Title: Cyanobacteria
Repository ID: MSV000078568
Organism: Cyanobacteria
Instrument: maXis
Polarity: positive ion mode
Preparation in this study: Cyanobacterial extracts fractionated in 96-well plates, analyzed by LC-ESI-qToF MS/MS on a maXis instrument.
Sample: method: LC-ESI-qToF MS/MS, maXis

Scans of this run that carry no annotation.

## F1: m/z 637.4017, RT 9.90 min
intermediate (10 to 40%)	158.9619 / 226.9501 / 362.9258 / 430.9080 / 474.2381 / 476.2272 / 477.2165 / 486.2157 / 499.2129 / 521.2186 / 560.2725 / 577.2889 / 587.2614 / 619.2842 / 619.3240 / 634.1514 / 635.1370
dominant (over 40%)	559.2684

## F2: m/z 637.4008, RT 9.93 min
intermediate (10 to 40%)	226.9488 / 408.2271 / 422.2332 / 430.9135 / 459.2141 / 473.2357 / 485.2353 / 515.2380 / 532.2452 / 549.2908 / 561.2747 / 587.2631 / 588.2654 / 634.1572 / 635.1461
dominant (over 40%)	559.2679 / 560.2705 / 619.2904

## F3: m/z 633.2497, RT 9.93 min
intermediate (10 to 40%)	228.9537 / 340.2899 / 421.2311 / 430.9121 / 431.9141 / 449.2336 / 485.2223 / 498.9029 / 560.2636 / 563.3323 / 578.2873 / 587.2647 / 620.2792
dominant (over 40%)	158.9639 / 226.9493 / 362.9278 / 559.2648 / 619.2839

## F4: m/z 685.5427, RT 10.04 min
dominant (over 40%)	226.9472 / 329.2374 / 330.2349 / 332.0640 / 341.3918 / 356.8918 / 365.1016 / 411.1230 / 412.3548 / 413.1959 / 426.1289 / 430.9068 / 438.7567 / 481.1804 / 532.8737 / 554.3775 / 669.4914 / 670.6110

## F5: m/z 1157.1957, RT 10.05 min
minor (up to 10%)	158.9624 / 227.9576 / 232.0052 / 397.2306 / 453.9489 / 489.4146 / 491.2701 / 601.2449 / 685.4373 / 1052.7610 / 1075.6940 / 1090.0902 / 1091.7140
intermediate (10 to 40%)	226.9514 / 492.5484 / 496.5693
dominant (over 40%)	494.5616 / 495.5660

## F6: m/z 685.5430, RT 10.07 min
dominant (over 40%)	158.9628 / 207.8522 / 214.1519 / 226.9481 / 346.7829 / 461.8847 / 526.3296 / 547.1388 / 587.3886 / 613.5142 / 632.6463 / 635.1870 / 648.4331 / 658.0067 / 660.0250 / 665.4789 / 682.6325 / 683.9569

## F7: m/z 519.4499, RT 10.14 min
dominant (over 40%)	123.0847 / 182.8875 / 207.1406 / 226.9489 / 264.1426 / 270.2965 / 319.8965 / 400.9042 / 406.8440 / 480.9138 / 488.3142 / 504.2136 / 517.4018

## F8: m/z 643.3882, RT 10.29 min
dominant (over 40%)	193.0518 / 226.9532 / 262.9026 / 283.2550 / 284.8418 / 301.2182 / 313.2502 / 333.1971 / 347.2944 / 367.1093 / 390.8702 / 442.8723 / 539.2455 / 540.2559 / 608.3777 / 626.2542 / 641.4290 / 643.3935

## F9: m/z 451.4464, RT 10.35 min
intermediate (10 to 40%)	381.2903
dominant (over 40%)	176.9397 / 185.1340 / 187.1461 / 213.0171 / 226.9491 / 233.7700 / 259.0183 / 313.8172 / 316.6655 / 335.8176 / 337.8531 / 370.1888 / 382.3051 / 413.2642 / 414.2751 / 439.7037 / 449.2752

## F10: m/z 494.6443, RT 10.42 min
intermediate (10 to 40%)	115.0693 / 193.8654 / 230.9061 / 240.0285 / 241.2697 / 243.2822 / 270.2626 / 288.9206 / 343.9341 / 426.8031 / 429.8637 / 453.7910 / 469.9778 / 492.5442 / 492.9039
dominant (over 40%)	158.9613 / 226.9532 / 362.9204

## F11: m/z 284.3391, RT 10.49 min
dominant (over 40%)	135.1197 / 143.1077 / 153.1644 / 165.2035 / 192.8721 / 216.9306 / 218.9404 / 243.1376 / 243.8852 / 265.7112 / 268.2674 / 276.7308

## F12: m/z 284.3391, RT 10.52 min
dominant (over 40%)	115.0482 / 146.0730 / 157.8529 / 243.1628 / 243.8771 / 247.2550 / 247.8469 / 255.2524 / 257.2406 / 261.9256 / 263.8864 / 279.8980 / 282.2698

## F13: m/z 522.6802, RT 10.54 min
dominant (over 40%)	167.1381 / 176.0991 / 184.8918 / 226.9525 / 252.8732 / 264.2728 / 270.8819 / 282.0941 / 352.8918 / 361.0368 / 374.8994 / 388.8560 / 456.8380 / 457.8554 / 512.8416 / 519.7247 / 519.8336 / 520.5909

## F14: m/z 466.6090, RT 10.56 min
dominant (over 40%)	161.9200 / 186.0780 / 226.9521 / 233.2596 / 238.3023 / 240.9242 / 242.2803 / 243.2822 / 271.0655 / 339.2667 / 355.1389 / 355.2402 / 393.9380 / 400.6544 / 427.0016 / 431.2855 / 434.2253 / 464.7955

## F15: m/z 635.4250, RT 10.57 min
intermediate (10 to 40%)	430.9156 / 460.2244 / 461.2331 / 474.2430 / 498.8950 / 499.8912 / 520.2496 / 535.2661 / 564.2994 / 599.2861 / 607.2923 / 635.4247
dominant (over 40%)	158.9625 / 226.9501 / 362.9267 / 561.2885 / 562.2952 / 563.3057

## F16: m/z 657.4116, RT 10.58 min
intermediate (10 to 40%)	174.9416 / 211.0555 / 263.1255 / 301.2254 / 316.0927 / 457.8471 / 494.5547 / 539.2244 / 540.2471 / 540.7376
dominant (over 40%)	158.9637 / 183.9474 / 226.9497 / 252.8751 / 320.8737 / 362.9229 / 388.8458 / 524.8176

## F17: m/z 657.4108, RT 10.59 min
dominant (over 40%)	117.0679 / 202.9004 / 226.9613 / 271.2454 / 277.9373 / 320.8483 / 320.8804 / 325.3274 / 377.0719 / 453.9155 / 454.9168 / 469.1966 / 471.2002 / 549.9865 / 566.8950 / 582.3051 / 585.2890 / 634.0582

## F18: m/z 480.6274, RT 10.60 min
intermediate (10 to 40%)	441.2866
dominant (over 40%)	235.7586 / 336.9203 / 371.1664 / 410.7927 / 416.6669 / 442.3025 / 444.7939 / 478.3298

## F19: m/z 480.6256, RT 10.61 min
dominant (over 40%)	158.9699 / 211.0722 / 226.9429 / 226.9639 / 228.2641 / 242.2847 / 270.3214 / 284.8120 / 288.2678 / 313.2672 / 351.9606 / 396.2631 / 403.7948 / 412.0315 / 413.2553 / 421.9933 / 432.3017 / 452.5124

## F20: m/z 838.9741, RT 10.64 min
minor (up to 10%)	145.1294 / 177.1389 / 227.9590 / 242.9212 / 545.3066 / 586.2515 / 729.8506 / 772.8372 / 783.8317 / 784.3054
intermediate (10 to 40%)	158.9633 / 362.9251 / 430.9160 / 498.9026 / 566.8903 / 634.8748 / 702.8646
dominant (over 40%)	226.9500

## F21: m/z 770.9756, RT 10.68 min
minor (up to 10%)	179.1434 / 229.9535 / 294.9378 / 439.2806 / 465.1988 / 487.7280 / 635.9176 / 705.7488
intermediate (10 to 40%)	158.9617 / 227.9478 / 362.9265 / 363.9300 / 430.9076 / 566.8850 / 634.8694 / 702.8528
dominant (over 40%)	226.9493 / 498.8988

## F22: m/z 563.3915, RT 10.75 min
intermediate (10 to 40%)	433.2020 / 433.2397 / 434.2458 / 436.2551 / 447.2137 / 462.2317 / 489.2692 / 507.2741 / 517.2507 / 536.2653 / 536.3188
dominant (over 40%)	158.9633 / 226.9509 / 362.9273 / 430.9153 / 435.2590 / 461.2372 / 535.2958

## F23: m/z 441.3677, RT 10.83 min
intermediate (10 to 40%)	226.9492 / 284.8517 / 285.8099 / 304.9081 / 305.1376 / 306.8920 / 362.3348 / 370.4457 / 371.1548 / 379.4137 / 425.3860 / 439.2835
dominant (over 40%)	262.0221 / 310.2523 / 371.8415 / 438.5051 / 439.2408 / 439.5017

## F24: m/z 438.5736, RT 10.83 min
dominant (over 40%)	129.0853 / 171.0096 / 226.9492 / 302.1756 / 340.3558 / 371.0627 / 371.1454 / 373.1668 / 415.0960 / 422.9552 / 436.3631 / 436.5295

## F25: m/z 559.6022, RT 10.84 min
intermediate (10 to 40%)	138.1792 / 354.8990 / 439.1741 / 491.1559 / 507.2646
dominant (over 40%)	158.9625 / 226.9492 / 377.6672 / 432.9191 / 433.2155 / 435.2499 / 447.2181 / 461.2403 / 517.2661 / 517.5031 / 534.2590 / 535.2731 / 535.3217

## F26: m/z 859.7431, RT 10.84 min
minor (up to 10%)	243.1750 / 419.9438 / 420.8620 / 437.2076 / 556.7800 / 666.6729
intermediate (10 to 40%)	226.9491 / 249.1865 / 252.8722 / 320.8592 / 388.8499 / 430.9279 / 439.1574 / 439.2742 / 443.2967 / 682.2416
dominant (over 40%)	441.2969 / 442.2989

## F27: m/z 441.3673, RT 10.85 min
intermediate (10 to 40%)	90.9732 / 135.0038 / 165.8408 / 170.1073 / 172.1695 / 262.9084 / 333.3526 / 371.4265 / 437.7106 / 438.2313 / 438.2846 / 438.3397 / 438.7773
dominant (over 40%)	315.1512 / 371.1671 / 438.4963 / 439.2841 / 439.5056

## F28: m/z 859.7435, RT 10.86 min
minor (up to 10%)	158.9629 / 204.8012 / 270.9762 / 320.8613 / 362.9250 / 386.8542 / 388.8493 / 438.4931 / 439.2819 / 443.3102 / 498.9004 / 672.7394 / 700.2942
intermediate (10 to 40%)	226.9491 / 315.1529 / 442.8600
dominant (over 40%)	441.2961 / 442.2984

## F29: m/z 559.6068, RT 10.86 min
dominant (over 40%)	124.0760 / 184.8848 / 226.9486 / 227.9485 / 285.8128 / 331.8462 / 352.8941 / 406.2149 / 422.8891 / 434.2544 / 435.2448 / 436.2419 / 447.2201 / 448.2671 / 502.2134 / 517.2363 / 535.2720 / 535.3038

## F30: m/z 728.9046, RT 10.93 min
minor (up to 10%)	184.0716 / 278.1401 / 313.1800 / 316.1988 / 321.8584 / 362.9292 / 442.8698
intermediate (10 to 40%)	158.9616 / 226.9498 / 252.8743 / 320.8607 / 362.9146 / 494.5635 / 592.8109 / 593.8146 / 687.4396
dominant (over 40%)	685.4359 / 686.4333

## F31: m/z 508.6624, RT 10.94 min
intermediate (10 to 40%)	256.2642 / 256.2929 / 286.2943 / 308.0333 / 342.1645 / 371.1641 / 442.3035 / 443.3253 / 468.3739 / 470.2712 / 486.3065 / 492.5459 / 493.5934 / 505.3185 / 505.3872 / 505.5125 / 505.8018
dominant (over 40%)	441.2997

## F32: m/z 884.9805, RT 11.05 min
minor (up to 10%)	227.9620 / 356.7502 / 369.4092 / 470.9199 / 485.3513 / 498.9079 / 531.4376 / 721.4736 / 728.8164 / 761.7805 / 789.3051
intermediate (10 to 40%)	158.9595 / 226.9480 / 244.9236 / 466.1378 / 467.5301 / 468.5292
dominant (over 40%)	466.5293

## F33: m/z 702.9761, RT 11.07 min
minor (up to 10%)	227.0702 / 290.2339 / 339.2273 / 413.9199 / 419.4191 / 437.9756 / 614.5795 / 635.9372 / 699.6510
intermediate (10 to 40%)	149.8104 / 295.0102 / 363.0112 / 432.0171 / 499.0283 / 567.0269
dominant (over 40%)	159.0012 / 227.0050 / 431.0166

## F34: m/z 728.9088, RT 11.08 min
minor (up to 10%)	343.1026 / 363.0206 / 385.2626 / 441.3899 / 534.6268 / 641.5920 / 645.6169 / 699.1326
intermediate (10 to 40%)	227.0039 / 456.9472 / 522.9636 / 524.9609 / 660.9565 / 685.0615 / 687.6050 / 726.8665
dominant (over 40%)	685.5985 / 686.6030

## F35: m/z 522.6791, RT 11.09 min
intermediate (10 to 40%)	184.0943 / 216.9714 / 226.9977 / 251.0067 / 365.3312 / 378.4206 / 385.2627 / 408.2212 / 423.1601 / 436.5146 / 453.0800 / 456.4335 / 489.6967
dominant (over 40%)	160.0042 / 184.9326 / 320.9425 / 388.9430 / 520.7114

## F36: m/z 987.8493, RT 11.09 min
minor (up to 10%)	153.1300 / 339.9537 / 434.9896 / 439.4600 / 482.6784 / 515.9271 / 660.9975 / 695.9257 / 820.0117 / 907.5582
intermediate (10 to 40%)	159.0027 / 227.0034 / 274.1843 / 431.0142 / 570.5204
dominant (over 40%)	441.4044 / 442.4078 / 569.5222

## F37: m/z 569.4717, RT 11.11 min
intermediate (10 to 40%)	137.1351 / 212.1548 / 294.9381 / 354.0020 / 363.9255 / 401.2348 / 424.1790 / 430.9135 / 456.8791 / 457.2568 / 462.1954 / 498.9047 / 566.4576 / 567.3736 / 567.4603
dominant (over 40%)	158.9608 / 226.9511 / 362.9245

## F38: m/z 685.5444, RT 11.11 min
dominant (over 40%)	109.1021 / 184.8846 / 193.0043 / 200.9540 / 226.9492 / 240.1947 / 264.1243 / 279.0859 / 282.8860 / 304.1468 / 377.2565 / 379.2268 / 454.8478 / 478.3243 / 508.5758 / 523.6143 / 683.4390 / 683.5352

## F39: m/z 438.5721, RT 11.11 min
dominant (over 40%)	165.0163 / 240.7472 / 254.8798 / 266.0934 / 268.7722 / 274.3051 / 283.0835 / 287.2242 / 297.8347 / 315.1513 / 322.8570 / 344.8829 / 355.3139 / 357.2524 / 405.0793 / 407.2815 / 412.3665 / 433.2785

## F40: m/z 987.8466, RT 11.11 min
minor (up to 10%)	331.8496 / 345.1280 / 348.4107 / 443.3069 / 457.2540 / 458.2574 / 508.5758 / 524.8584 / 571.3794 / 718.7324 / 770.8925 / 854.7798
intermediate (10 to 40%)	226.9487 / 362.9244 / 442.2979 / 570.3833
dominant (over 40%)	441.2952 / 569.3780

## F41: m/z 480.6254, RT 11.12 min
minor (up to 10%)	158.9622 / 228.2639 / 230.2499 / 233.2739 / 242.2814 / 244.9219 / 276.1509 / 284.8208 / 289.9156 / 312.1301 / 336.9816 / 377.7631 / 405.2115 / 443.3018 / 444.8851 / 459.3073
intermediate (10 to 40%)	442.2995
dominant (over 40%)	441.2987

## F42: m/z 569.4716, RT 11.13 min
intermediate (10 to 40%)	158.9997 / 216.9716 / 227.0404 / 228.0059 / 239.1934 / 295.0089 / 296.2026 / 382.1086 / 408.9982 / 431.0175 / 432.0256 / 437.2473 / 457.3679 / 498.9513 / 499.0193 / 515.9818
dominant (over 40%)	227.0040 / 363.0120

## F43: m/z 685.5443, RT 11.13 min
intermediate (10 to 40%)	184.9192 / 221.1848 / 263.1858 / 277.2088 / 302.2941 / 379.0020 / 413.8959 / 417.3860 / 435.0066 / 481.0620 / 570.9690 / 591.7311 / 671.6447 / 675.9282 / 679.1043 / 682.1215
dominant (over 40%)	227.0068 / 570.5172

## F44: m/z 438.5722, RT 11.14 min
dominant (over 40%)	208.9773 / 220.9954 / 227.0044 / 253.9326 / 271.0386 / 291.9629 / 301.3327 / 305.1353 / 310.2787 / 315.2335 / 331.1844 / 356.6668 / 357.2234 / 391.4216 / 408.8009 / 431.9025 / 436.3029 / 436.5233

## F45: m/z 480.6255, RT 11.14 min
minor (up to 10%)	208.2499 / 226.9993 / 297.1833 / 315.2388 / 344.0659 / 439.2559 / 439.9195 / 443.4031 / 446.4147 / 447.2942
dominant (over 40%)	441.4049 / 442.4060

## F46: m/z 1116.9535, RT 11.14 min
minor (up to 10%)	159.0011 / 289.2550 / 295.0067 / 321.2223 / 322.2398 / 457.3700 / 552.3213 / 567.0236 / 569.6456 / 731.4576 / 907.0464 / 1090.0211
intermediate (10 to 40%)	227.0080 / 363.0169 / 570.5866 / 571.5266
dominant (over 40%)	569.5193 / 570.5227

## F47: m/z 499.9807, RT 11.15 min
minor (up to 10%)	95.9859 / 179.0092 / 184.9265 / 228.0097 / 250.9155 / 259.0973 / 269.0471 / 276.7152 / 295.0124 / 300.8526 / 386.9449 / 431.0232 / 463.0881
intermediate (10 to 40%)	159.0025 / 320.9359 / 363.0148 / 496.6897
dominant (over 40%)	227.0064

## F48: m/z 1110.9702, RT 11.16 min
minor (up to 10%)	159.0393 / 363.1031 / 418.9963 / 457.4750 / 465.4853 / 501.1408 / 516.1775 / 563.5733 / 563.6194 / 564.5767 / 571.6656 / 771.2107 / 975.2807
intermediate (10 to 40%)	227.0591 / 431.1255 / 567.1616
dominant (over 40%)	569.6545 / 570.6583

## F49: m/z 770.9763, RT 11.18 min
minor (up to 10%)	195.0931 / 352.9906 / 363.0999 / 387.3588 / 422.9750 / 432.1436 / 460.1447 / 498.1505 / 499.1427 / 503.1887 / 564.6820 / 570.6680 / 704.5434
intermediate (10 to 40%)	159.0384 / 431.1199 / 567.1628 / 635.1755
dominant (over 40%)	227.0591

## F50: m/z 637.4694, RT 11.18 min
minor (up to 10%)	91.0191 / 118.0506 / 160.0426 / 362.9798 / 412.7241 / 432.1264 / 433.0451 / 572.6721 / 635.6332 / 635.7473
intermediate (10 to 40%)	159.0378 / 227.0609 / 345.2918 / 363.0994 / 431.1225 / 570.6562 / 634.7376
dominant (over 40%)	569.6552

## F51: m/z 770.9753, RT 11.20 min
minor (up to 10%)	112.0237 / 229.0652 / 353.3516 / 368.3838 / 385.9670 / 391.1117 / 499.4513 / 569.6590 / 570.6741 / 703.2029
intermediate (10 to 40%)	159.0397 / 295.0769 / 363.0987 / 431.1252 / 499.1420 / 567.1658 / 635.1874
dominant (over 40%)	227.0608

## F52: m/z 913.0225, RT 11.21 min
minor (up to 10%)	135.1138 / 175.0161 / 181.9765 / 380.4098 / 431.1221 / 443.1018 / 496.8070 / 499.1576 / 550.1050 / 580.5388 / 753.1708
intermediate (10 to 40%)	227.0596 / 363.1035 / 569.6558 / 570.6572 / 901.9749
dominant (over 40%)	494.8058 / 495.8070

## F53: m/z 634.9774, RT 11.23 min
minor (up to 10%)	91.0174 / 102.8973 / 295.0144 / 565.7575 / 567.1762 / 600.1754
intermediate (10 to 40%)	159.0403 / 295.0801 / 499.1393 / 568.1609 / 569.7897 / 570.6630 / 571.6707 / 631.7471
dominant (over 40%)	227.0591 / 363.1012 / 431.1223 / 569.6549

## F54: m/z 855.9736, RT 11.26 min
minor (up to 10%)	159.0395 / 201.0455 / 243.0455 / 307.2879 / 315.2962 / 323.0318 / 493.9908 / 521.4053 / 557.1104 / 569.6786 / 585.1300 / 625.1556 / 713.2302 / 717.8046
intermediate (10 to 40%)	227.0606 / 438.7115 / 442.5081
dominant (over 40%)	441.5103

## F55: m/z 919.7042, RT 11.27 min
intermediate (10 to 40%)	363.0949 / 431.1203 / 432.1129 / 441.5051 / 467.4499 / 495.7880 / 552.4926 / 565.5117 / 640.5809 / 832.9575 / 833.9562 / 857.9577 / 859.9497 / 901.9674 / 902.9773
dominant (over 40%)	227.0601 / 503.4860 / 917.9826

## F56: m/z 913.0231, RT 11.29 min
minor (up to 10%)	159.0381 / 179.9587 / 365.1141 / 379.0806 / 557.1138 / 584.5041
intermediate (10 to 40%)	227.0618 / 228.0645 / 321.0098 / 363.0932 / 431.1179 / 495.8077 / 496.8127 / 558.4894 / 621.5371 / 633.5314 / 910.0825
dominant (over 40%)	494.8029

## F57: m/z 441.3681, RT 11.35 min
minor (up to 10%)	141.9406 / 182.0320 / 253.9902 / 317.3148 / 342.3925 / 347.9480 / 353.0130 / 371.3318 / 374.4247 / 375.0297 / 397.2162 / 401.0863 / 429.4153 / 439.0053 / 439.4888
intermediate (10 to 40%)	439.7820
dominant (over 40%)	438.7132 / 439.7198

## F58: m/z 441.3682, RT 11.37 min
minor (up to 10%)	208.9349 / 212.0891 / 276.1950 / 308.2621 / 368.0795 / 371.3471 / 373.1462 / 401.1853 / 406.3979 / 415.4701 / 420.8969 / 438.5094 / 439.5378
intermediate (10 to 40%)	184.9821 / 266.1960 / 387.9107
dominant (over 40%)	438.7135 / 439.7173

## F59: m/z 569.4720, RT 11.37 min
minor (up to 10%)	117.1307 / 134.0528 / 146.1407 / 189.2110 / 215.0976 / 227.0913 / 234.2115 / 253.0071 / 363.0209 / 365.1140 / 435.0851 / 531.2199
intermediate (10 to 40%)	159.0381 / 295.0759 / 364.1014 / 431.1210
dominant (over 40%)	227.0592 / 363.0963

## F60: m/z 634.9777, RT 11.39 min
minor (up to 10%)	293.0572 / 363.1575 / 493.1236 / 502.1523
intermediate (10 to 40%)	228.0662 / 275.3123 / 295.0851 / 364.1045 / 499.1425 / 567.1626 / 569.6546 / 570.6564 / 571.6657 / 631.7356
dominant (over 40%)	159.0383 / 227.0592 / 363.0987 / 431.1192
